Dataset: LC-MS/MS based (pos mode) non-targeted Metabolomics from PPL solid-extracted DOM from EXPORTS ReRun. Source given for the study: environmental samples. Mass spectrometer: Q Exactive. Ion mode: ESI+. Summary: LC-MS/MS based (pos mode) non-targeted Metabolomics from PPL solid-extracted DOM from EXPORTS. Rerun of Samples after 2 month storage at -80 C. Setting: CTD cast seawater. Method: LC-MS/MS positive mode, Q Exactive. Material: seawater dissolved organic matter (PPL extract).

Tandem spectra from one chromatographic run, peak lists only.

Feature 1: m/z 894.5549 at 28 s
74.0970;0.71|91.0728;0.05|147.1856;0.14|183.1624;1.00|185.1588;0.29|191.1500;0.06|192.9735;0.05|401.2933;0.14|403.2892;0.16|429.3438;0.06|526.3429;0.06

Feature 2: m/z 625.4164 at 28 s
74.0970;1.00|144.9816;0.06|147.1859;0.10|156.1473;0.05|183.1626;0.28|185.1594;0.37|294.8150;0.06|303.3134;0.08|303.3474;0.06

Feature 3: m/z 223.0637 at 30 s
68.9828;0.08|69.9836;0.05|82.0144;0.02|83.0148;0.03|86.9933;0.07|87.9942;0.07|100.0250;0.05|101.0260;0.05|105.0036;0.08|106.0046;0.06|110.0091;0.07|111.0105;0.07|128.0194;0.45|129.0204;0.50|146.0299;0.13|147.0310;0.15|149.0954;0.02|172.0816;0.07|181.9170;0.05|181.9607;0.04|190.0927;0.08|190.9884;0.21|194.9843;0.10|198.9263;0.10|199.9270;1.00|199.9487;0.05|200.0769;0.23|200.9238;0.07|216.9368;0.08|217.9376;0.79|218.0875;0.10|218.9344;0.05|218.9836;0.35|223.0634;0.06

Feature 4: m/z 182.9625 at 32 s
68.9828;0.02|86.0092;0.01|86.9932;0.02|98.9782;0.08|104.0197;0.02|105.0037;0.02|113.9640;0.01|116.9886;0.18|126.9728;0.04|132.0511;0.01|134.9990;0.54|144.9833;0.14|153.0095;0.32|154.9674;0.02|160.0642;0.02|160.0819;0.04|162.9938;1.00|172.9781;0.10|178.0744;0.01|178.0924;0.02|181.0040;0.01

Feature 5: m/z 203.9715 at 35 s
68.9825;0.02|82.0143;0.08|83.0150;0.28|86.9930;0.02|97.0190;0.01|100.0248;0.24|101.0256;0.74|105.0040;0.02|110.0089;0.02|118.0350;0.12|119.0361;0.33|124.0413;0.02|128.0195;0.06|146.0298;0.03|146.9806;0.01|157.9902;0.01|158.9892;0.04|160.9911;0.03|162.9490;0.02|162.9720;0.03|165.9931;0.01|169.9971;0.03|179.9807;0.09|180.9434;0.03|180.9599;0.18|180.9818;0.47|186.0600;0.02|186.9585;0.02|193.9873;0.06|197.9918;0.18|198.9253;0.03|198.9700;0.06|198.9926;1.00|200.9691;0.02

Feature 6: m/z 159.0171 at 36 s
58.9541;0.11|99.9803;0.22|117.9907;0.68|118.0353;0.03|136.0012;1.00|136.0452;0.02|141.0071;0.02|154.0117;0.12|159.0172;0.04

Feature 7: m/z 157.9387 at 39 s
58.0658;0.06|64.0164;1.00|72.0813;0.02|78.9976;0.01|84.0811;0.02|84.9603;0.13|97.0078;0.01|100.0759;0.01|102.0917;0.02|102.9704;0.01|106.9923;0.02|113.0597;0.02|125.0031;0.05|130.0166;0.02|135.0324;0.01|140.0033;0.01|149.0079;0.01

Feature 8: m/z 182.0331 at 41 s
58.9541;0.12|76.9650;0.01|84.0120;0.01|94.9758;0.01|99.9803;0.26|100.0249;0.02|102.0223;0.04|117.9907;0.94|120.0329;0.02|136.0011;1.00|141.0065;0.06|159.0171;0.12

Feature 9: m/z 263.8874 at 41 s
53.0153;0.04|64.0165;1.00|68.8969;0.04|80.9483;0.15|82.9455;0.05|84.9601;0.04|146.0296;0.05|146.9735;0.04|153.9025;0.04|204.1044;0.04|207.8918;0.05|217.8045;0.27|258.8819;0.05

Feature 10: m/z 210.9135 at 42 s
80.9485;0.13|82.9455;1.00|84.9601;0.05|86.9931;0.05|89.0298;0.07|127.8636;0.05|132.0718;0.17|160.0643;0.08|178.0742;0.06|182.9570;0.09|188.0588;0.17|206.0716;0.06

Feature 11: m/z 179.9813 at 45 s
58.9989;0.01|82.0144;0.33|100.0248;1.00|118.0352;0.46|121.0889;0.01|123.0406;0.02|156.9649;0.03|161.9400;0.01|161.9711;0.01|174.9756;0.06|179.9812;0.31

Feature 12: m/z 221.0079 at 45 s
64.0165;0.03|73.0475;0.06|80.9483;0.04|82.0144;0.17|82.9458;0.02|91.0579;0.07|95.0500;0.01|100.0248;0.36|118.0353;0.17|124.8973;0.03|126.8958;0.02|136.0458;0.03|156.9668;0.02|161.9705;0.02|172.8271;0.01|179.9537;0.02|179.9811;0.51|197.9919;1.00|202.9983;0.04|216.0020;0.07|221.0063;0.03

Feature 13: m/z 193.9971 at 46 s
58.9986;0.02|72.0016;0.02|73.0143;0.02|74.0968;0.03|82.0144;0.36|91.0245;0.06|100.0248;1.00|109.0347;0.02|109.8578;0.01|113.9637;0.05|118.0352;0.41|131.9745;0.03|161.9714;0.02|163.9865;0.02|170.9809;0.05|179.9523;0.03|179.9813;0.44|181.9966;0.02|188.9916;0.11

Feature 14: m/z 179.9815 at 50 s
58.9989;0.01|82.0144;0.35|100.0248;1.00|118.0352;0.47|123.0406;0.01|156.9650;0.03|162.0916;0.02|163.0618;0.01|174.9758;0.05|179.9812;0.32

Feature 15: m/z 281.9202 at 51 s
59.0503;0.04|59.9918;0.04|64.0165;1.00|74.0969;0.09|80.9485;0.07|201.9295;0.07|206.1191;0.04|264.1246;0.05|264.1625;0.08

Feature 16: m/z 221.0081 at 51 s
57.0341;0.03|58.0658;0.04|71.0496;0.03|73.0475;0.09|73.9391;0.02|82.0145;0.20|84.9601;0.02|91.0579;0.10|100.0248;0.41|107.0855;0.02|118.0351;0.17|129.0550;0.02|136.0459;0.04|161.9717;0.02|177.1024;0.02|179.9814;0.51|197.9919;1.00|202.9967;0.03|203.0819;0.02|203.1172;0.06|204.1167;0.02|216.0023;0.06|221.0074;0.03

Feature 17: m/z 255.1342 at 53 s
58.0659;0.03|58.0762;0.02|77.9853;0.02|80.9483;0.08|125.1071;0.02|133.0347;0.03|145.0340;0.03|147.8214;0.02|162.9337;0.02|175.0452;0.04|180.9595;0.09|181.9353;0.02|190.9444;0.06|192.9861;0.03|195.1133;0.06|196.0986;0.02|208.9319;0.03|208.9549;0.97|209.1296;0.04|211.9016;0.04|212.9916;0.04|213.8992;0.07|223.1074;0.03|224.1105;0.03|226.9646;0.03|229.9120;0.03|231.0021;0.04|231.8657;0.03|231.9077;0.04|231.9703;0.09|237.0864;0.02|237.1245;0.08|249.8756;0.09|249.9122;0.03|252.8241;0.02|255.1359;1.00

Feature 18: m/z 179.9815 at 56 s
58.9987;0.01|82.0143;0.34|100.0248;1.00|110.0351;0.01|118.0351;0.49|123.0404;0.02|134.0599;0.01|134.0967;0.03|152.0707;0.02|156.9659;0.02|162.0553;0.02|162.0911;0.16|174.9756;0.05|179.9812;0.33

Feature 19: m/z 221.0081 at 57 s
60.0448;0.02|69.0341;0.02|73.0473;0.09|82.0143;0.23|91.0581;0.10|100.0247;0.49|118.0351;0.21|119.0856;0.03|136.0456;0.03|156.9656;0.02|175.0874;0.03|176.1071;0.02|179.0794;0.02|179.9812;0.56|197.9707;0.04|197.9918;1.00|198.0134;0.03|202.9971;0.03|203.0819;0.03|203.1187;0.05|216.0025;0.03|221.0070;0.04

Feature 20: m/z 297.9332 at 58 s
70.0660;0.29|80.9484;0.38|82.9185;0.24|146.0133;0.26|192.9882;0.30|194.9831;0.35|224.1277;0.51|238.1439;0.40|252.1265;0.32|252.1591;0.40|280.1544;0.57|292.9270;1.00

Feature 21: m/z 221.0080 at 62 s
55.0548;0.03|65.0897;0.03|73.0474;0.12|82.0144;0.20|91.0578;0.12|100.0248;0.46|118.0352;0.20|127.0730;0.21|136.0460;0.03|171.0496;0.05|175.0737;0.04|175.0884;0.04|179.9813;0.52|193.0984;0.05|197.9918;1.00|202.9698;0.04|202.9976;0.04|203.0301;0.05|203.0817;0.36|203.1185;0.11|204.1009;0.04|207.0289;0.03|216.0025;0.03

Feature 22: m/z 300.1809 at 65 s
74.0968;0.16|81.9933;0.03|84.0809;0.04|158.0974;0.03|167.0826;0.04|226.1187;0.06|226.1437;1.00|240.1590;0.09|265.0826;0.04|300.1788;0.52

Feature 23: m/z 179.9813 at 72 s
58.0661;0.02|58.9986;0.02|71.0565;0.02|82.0143;0.35|84.9196;0.02|100.0247;1.00|102.9451;0.02|118.0352;0.49|120.0806;0.07|124.0756;0.03|134.0603;0.03|136.0757;0.03|136.1114;0.03|148.0757;0.27|152.0703;0.07|156.9654;0.02|162.0535;0.03|162.0906;0.03|162.1262;0.03|174.9736;0.03|179.9811;0.27

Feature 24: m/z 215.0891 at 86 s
58.0659;0.10|69.0340;0.06|74.0969;0.22|114.0914;0.06|128.0082;0.06|128.0709;0.07|141.0686;0.07|143.0850;0.07|168.0351;0.07|170.0964;0.13|215.0878;1.00

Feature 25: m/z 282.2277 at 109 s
57.0706;0.07|74.0970;1.00|89.0602;0.02|107.0855;0.01|110.0604;0.02|115.0764;0.01|119.0856;0.01|124.0762;0.01|136.0754;0.01|147.0802;0.01|152.0703;0.01|176.0712;0.02|176.1078;0.01|178.0862;0.02|180.0655;0.02|190.0871;0.02|190.1238;0.01|194.0815;0.02|204.0658;0.02|204.1022;0.01|208.0972;0.01|208.1333;0.04|218.0822;0.02|222.0748;0.01|222.1485;0.03|236.0921;0.03|236.1644;0.01|246.0757;0.01|246.1152;0.01|264.0872;0.04|264.1233;0.04|264.1592;0.02

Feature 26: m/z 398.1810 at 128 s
57.0707;0.08|59.0373;0.03|67.0144;0.03|74.0970;1.00|108.0805;0.04|124.0763;0.03|131.0860;0.04|136.0749;0.04|175.0750;0.04|192.1030;0.04|229.0844;0.04|229.8202;0.03|230.0793;0.05|244.0997;0.04|260.0925;0.04|275.0909;0.04|288.1241;0.04|320.0764;0.03|320.1147;0.04|334.0917;0.06|334.1316;0.06|344.1155;0.03|362.1617;0.08|380.1747;0.29|398.1785;0.32

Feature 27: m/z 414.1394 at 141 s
57.0707;0.09|57.9679;0.03|74.0970;1.00|164.9760;0.04|189.0910;0.04|218.1921;0.20|227.1078;0.04|229.0859;0.04|245.0827;0.04|301.1063;0.04|302.1491;0.03|303.3164;0.04|318.0977;0.05|379.0987;0.04

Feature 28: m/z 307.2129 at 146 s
58.0658;0.88|69.0340;0.02|84.0445;0.03|105.0699;0.02|119.0857;0.02|124.0755;0.03|143.0853;0.02|145.1012;0.02|154.1096;0.03|157.1012;0.02|159.0803;0.03|161.0959;0.02|173.0955;0.02|179.1542;0.02|187.0746;0.03|189.0900;0.02|189.1379;0.03|201.0905;0.03|202.0853;0.02|204.1493;0.02|206.1655;0.11|215.1065;0.03|218.1170;0.02|220.1802;0.02|222.1601;1.00|247.1071;0.02|249.1702;0.02|250.1554;0.21|261.1205;0.05|261.2055;0.02|275.1027;0.02|275.1398;0.03|289.1158;0.05|289.1535;0.03|289.2017;0.13|307.2098;0.25

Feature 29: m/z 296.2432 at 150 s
57.0706;0.09|74.0970;1.00|105.0703;0.04|109.0652;0.03|110.0600;0.04|121.1012;0.04|133.0650;0.04|137.0604;0.03|147.0813;0.03|150.0912;0.04|159.1164;0.03|161.0961;0.04|162.0909;0.04|163.0738;0.03|176.1067;0.04|180.1024;0.05|190.0862;0.06|190.1241;0.03|191.0693;0.04|192.1020;0.06|208.0979;0.05|218.0808;0.06|222.0762;0.04|222.1127;0.05|222.1489;0.05|232.0972;0.09|236.0912;0.06|236.1649;0.07|250.1074;0.08|251.1475;0.15|260.0928;0.05|264.0853;0.04|268.1195;0.03|278.1030;0.12|278.1360;0.06|278.1747;0.04

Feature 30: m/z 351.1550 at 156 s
74.0968;0.19|143.0859;0.13|145.0647;0.13|145.1011;0.12|157.1012;0.13|159.0804;0.15|171.0802;0.13|173.0962;0.17|177.0907;0.12|185.0960;0.13|187.0749;0.14|189.0904;0.13|197.0952;0.12|199.0746;0.15|199.1112;0.13|201.0911;0.15|202.0859;0.13|203.0699;0.12|213.0904;0.14|215.1065;0.13|217.0851;0.16|227.1057;0.14|231.1013;0.13|245.0809;0.13|259.0984;0.18|277.1149;0.14|287.0930;0.16|291.1342;0.15|301.1165;0.12|305.1058;0.25|305.1479;0.17|319.1283;0.23|333.1017;0.28|333.1488;0.34|333.1848;0.13|351.1533;1.00

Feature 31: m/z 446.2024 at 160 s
55.9962;0.03|57.0706;0.12|74.0970;1.00|195.9107;0.03|207.0989;0.03|215.1114;0.02|241.0477;0.03|301.1804;0.03|303.3063;0.03|303.3428;0.05|313.3654;0.03|347.1115;0.03|386.0440;0.03

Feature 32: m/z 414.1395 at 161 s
57.0706;0.10|74.0971;1.00|99.0440;0.02|113.8759;0.02|161.0956;0.03|168.1024;0.02|173.0958;0.02|185.0966;0.02|203.0717;0.02|215.0705;0.02|218.0809;0.02|243.0988;0.02|276.0865;0.02|287.0917;0.02|298.1498;0.02|333.0953;0.03|336.1112;0.03|351.1071;0.02

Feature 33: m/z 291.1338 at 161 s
81.0702;0.08|93.0703;0.13|121.0652;0.13|124.0757;0.10|131.0856;0.11|143.0852;0.16|145.0648;0.08|145.1012;0.10|157.1015;0.09|159.0803;0.10|159.1172;0.11|163.0745;0.07|171.0802;0.07|173.0961;0.13|175.0755;0.12|185.0599;0.08|185.0959;0.17|187.0753;0.07|189.0905;0.07|199.1111;0.14|201.0916;0.08|202.1219;0.09|203.0690;0.10|203.1069;0.08|213.0914;0.08|217.0848;0.08|218.1615;0.23|227.1057;0.09|231.1102;0.08|245.0840;0.11|245.1214;0.14|246.1124;0.09|259.1072;0.11|273.1209;0.21|274.1077;0.23|291.1331;1.00

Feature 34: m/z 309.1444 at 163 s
69.0342;0.12|93.0704;0.15|107.0856;0.13|119.0856;0.16|124.0759;0.15|131.0854;0.13|138.0908;0.13|143.0852;0.16|145.1010;0.19|147.0804;0.18|159.0800;0.19|161.0597;0.18|161.0962;0.14|163.0753;0.17|171.0802;0.14|173.0961;0.19|175.0741;0.26|175.1111;0.13|176.1069;0.14|177.0903;0.16|185.0960;0.16|189.0904;0.15|199.0748;0.14|203.0701;0.23|203.1063;0.16|217.0864;0.18|218.8067;0.29|245.0809;0.20|249.1198;0.13|263.0986;0.19|263.1369;0.14|277.1183;0.27|277.1549;0.17|291.0938;0.21|291.1320;0.29|309.1434;1.00

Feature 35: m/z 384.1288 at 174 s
57.0706;0.08|74.0970;1.00|99.0449;0.03|109.0650;0.03|110.0604;0.03|121.0650;0.03|135.0801;0.03|161.0958;0.03|173.0973;0.03|175.0759;0.03|177.0920;0.04|178.0868;0.05|189.0914;0.03|192.0652;0.04|206.0835;0.04|208.0971;0.03|216.1029;0.03|217.0861;0.03|218.0828;0.04|218.1363;0.15|220.0964;0.05|232.0979;0.05|260.0920;0.04|274.1088;0.04|278.1029;0.04|288.0893;0.04|292.1211;0.04|302.1038;0.04|303.3311;0.04|306.0975;0.05|320.1116;0.05|331.1184;0.04|338.1269;0.03|348.1068;0.07|352.1020;0.04|366.1189;0.08

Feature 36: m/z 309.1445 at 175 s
69.0341;0.11|74.0972;0.24|93.0701;0.11|105.0699;0.13|119.0856;0.15|124.0756;0.14|131.0857;0.13|133.0648;0.13|133.1012;0.12|145.0643;0.13|145.1015;0.22|147.0803;0.23|159.0802;0.19|159.1163;0.11|161.0596;0.17|161.0955;0.17|173.0955;0.15|175.0748;0.30|177.0907;0.12|185.0963;0.12|189.0900;0.27|203.0691;0.21|203.1062;0.19|217.0865;0.20|217.1227;0.12|245.1181;0.15|249.1211;0.17|263.0939;0.15|263.1360;0.26|264.1226;0.16|277.1171;0.27|291.0939;0.14|291.1318;0.31|291.1713;0.12|292.1177;0.13|309.1436;1.00

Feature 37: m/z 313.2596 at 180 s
57.0706;0.09|58.0658;0.11|74.0970;1.00|138.0910;0.01|195.1492;0.20|223.1442;0.08

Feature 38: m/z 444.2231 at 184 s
57.0706;0.11|74.0970;1.00|75.1005;0.02|136.0752;0.02|218.0275;0.10|227.1070;0.02|289.1075;0.02|295.8516;0.01|303.3297;0.03|363.1045;0.02|363.1509;0.02|444.2285;0.02

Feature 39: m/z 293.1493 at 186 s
105.0702;0.13|107.0857;0.13|109.0648;0.12|119.0853;0.15|124.0755;0.11|131.0855;0.17|135.0802;0.12|143.0853;0.12|145.0644;0.13|145.1011;0.17|147.0803;0.13|157.1011;0.15|159.0803;0.29|159.1166;0.14|161.0959;0.18|173.0592;0.12|173.0959;0.18|175.0749;0.16|177.0903;0.17|187.0753;0.26|187.1109;0.17|201.0907;0.21|202.1223;0.12|204.1380;0.21|205.0856;0.15|215.0700;0.15|219.1015;0.17|229.0950;0.17|233.0813;0.11|247.0989;0.18|248.1276;0.16|261.1221;0.32|275.0973;0.13|275.1361;0.24|276.1222;0.16|293.1479;1.00

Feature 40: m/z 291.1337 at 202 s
96.0810;0.04|119.0854;0.03|122.0606;0.04|124.0759;1.00|131.0852;0.04|136.0758;0.09|143.0855;0.04|145.1012;0.05|147.0809;0.04|157.1014;0.07|159.0805;0.06|159.1170;0.04|168.0654;0.07|171.0801;0.06|171.1163;0.03|173.0961;0.04|175.0748;0.05|175.1116;0.04|185.0955;0.08|189.0911;0.06|199.0761;0.05|199.1122;0.06|202.1230;0.04|203.0697;0.05|203.1066;0.06|217.0852;0.07|217.1226;0.04|227.1062;0.04|228.1013;0.04|231.0653;0.04|231.0998;0.07|245.1290;0.86|246.1127;0.06|247.1445;0.10|273.1196;0.06|291.1330;0.53
